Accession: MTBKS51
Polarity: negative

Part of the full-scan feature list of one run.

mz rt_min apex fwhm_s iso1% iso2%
481.335 16.31 5.4e1 7 - -
698.502 16.31 2.6e1 7 - -
1136.855 16.31 2.4e1 5 - -
765.594 16.31 2.1e1 4 - -
1101.868 16.31 1.4e1 3 - -
1148.944 16.31 1.4e1 3 - -
453.342 16.32 4.6e1 14 - -
1049.792 16.32 3.5e1 5 - -
1092.859 16.32 2.4e1 5 - -
198.871 16.32 2.1e1 8 - -
691.552 16.32 1.9e1 4 - -
599.462 16.32 1.3e1 5 - -
1197.891 16.32 1.3e1 5 - -
218.826 16.32 1.1e1 5 - -
824.438 16.32 1.0e1 3 - -
445.092 16.34 3.6e1 3 - -
763.571 16.34 2.9e1 6 - -
613.455 16.34 1.9e1 4 - -
202.865 16.34 1.6e1 5 - -
991.749 16.34 1.0e1 3 - -
482.343 16.35 3.8e1 8 - -
1089.820 16.35 2.4e1 8 - -
871.697 16.35 1.2e1 4 - -
628.443 16.35 5.3e1 5 - -
452.344 16.35 4.5e1 8 - -
482.331 16.35 3.3e1 7 - -
925.226 16.35 3.1e1 7 - -
845.605 16.36 4.6e1 7 - -
485.282 16.36 4.1e1 3 - -
784.433 16.36 2.2e1 4 - -
705.484 16.37 5.8e1 7 - -
697.497 16.37 5.4e1 6 - -
409.289 16.37 3.6e1 4 - -
216.854 16.37 2.7e1 5 - -
982.792 16.37 2.1e1 5 - -
1090.841 16.37 2.0e1 4 - -
395.269 16.38 3.7e1 6 - -
833.668 16.38 1.2e1 7 - -
437.345 16.39 5.4e1 13 - -
783.441 16.39 4.7e1 7 - -
901.706 16.39 4.5e1 7 - -
184.867 16.39 4.2e1 9 - -
1148.873 16.39 2.8e1 3 100 -
449.307 16.39 9.4e0 5 - -
967.795 16.40 4.8e1 5 - -
706.496 16.40 2.8e1 7 - -
118.930 16.40 2.5e1 9 - -
817.615 16.40 2.4e1 4 - -
916.667 16.40 1.8e1 8 - -
832.642 16.40 1.8e1 5 - -
986.803 16.40 1.3e1 3 - -
145.929 16.41 1.7e1 6 - -
845.621 16.41 5.7e1 8 - -
967.812 16.41 5.0e1 8 - -
1049.802 16.41 4.1e1 3 - -
1108.895 16.41 9.1e0 4 - -
467.343 16.42 2.8e1 12 - -
713.525 16.42 2.7e1 10 - -
685.810 16.42 1.6e1 5 - -
1061.764 16.42 1.4e1 5 - -
1116.851 16.42 1.3e1 5 - -
994.830 16.42 1.3e1 5 - -
910.732 16.42 1.2e1 6 - -
134.897 16.43 3.3e1 12 - -
1090.817 16.43 2.7e1 5 - -
1064.815 16.43 2.6e1 8 - -
1195.900 16.44 2.1e1 4 - -
1267.874 16.44 1.7e1 4 - -
715.500 16.44 1.6e1 5 - -
1047.793 16.45 4.9e1 14 - -
381.290 16.45 1.7e1 5 - -
198.869 16.45 1.6e1 7 - -
1147.875 16.46 3.7e1 8 - -
985.801 16.46 2.7e1 5 - -
1104.852 16.46 2.0e1 4 - -
1137.868 16.46 2.0e1 4 - -
201.864 16.46 4.0e1 4 - -
125.934 16.46 3.9e1 16 - -
1198.881 16.46 1.5e1 5 - -
1094.826 16.46 1.1e1 5 - -
627.454 16.47 3.6e1 9 - -
925.240 16.47 3.4e1 3 - -
983.776 16.47 1.5e1 4 - -
160.916 16.48 9.9e0 5 - -
1148.852 16.49 3.8e1 6 - -
1122.871 16.49 3.7e1 5 - -
1092.843 16.49 3.4e1 5 - -
134.901 16.49 3.3e1 6 - -
832.654 16.49 2.7e1 3 - -
136.896 16.49 1.9e1 15 - -
705.485 16.50 4.8e1 4 - -
1063.820 16.50 2.1e1 6 - -
642.443 16.50 1.9e1 5 - -
182.994 16.50 1.6e1 5 - -
574.956 16.50 1.4e1 5 - -
846.611 16.51 4.5e1 6 - -
725.522 16.52 1.1e1 3 - -
101.935 16.52 6.5e1 45 - -
713.193 16.52 3.2e1 7 - -
760.629 16.52 1.2e1 5 - -
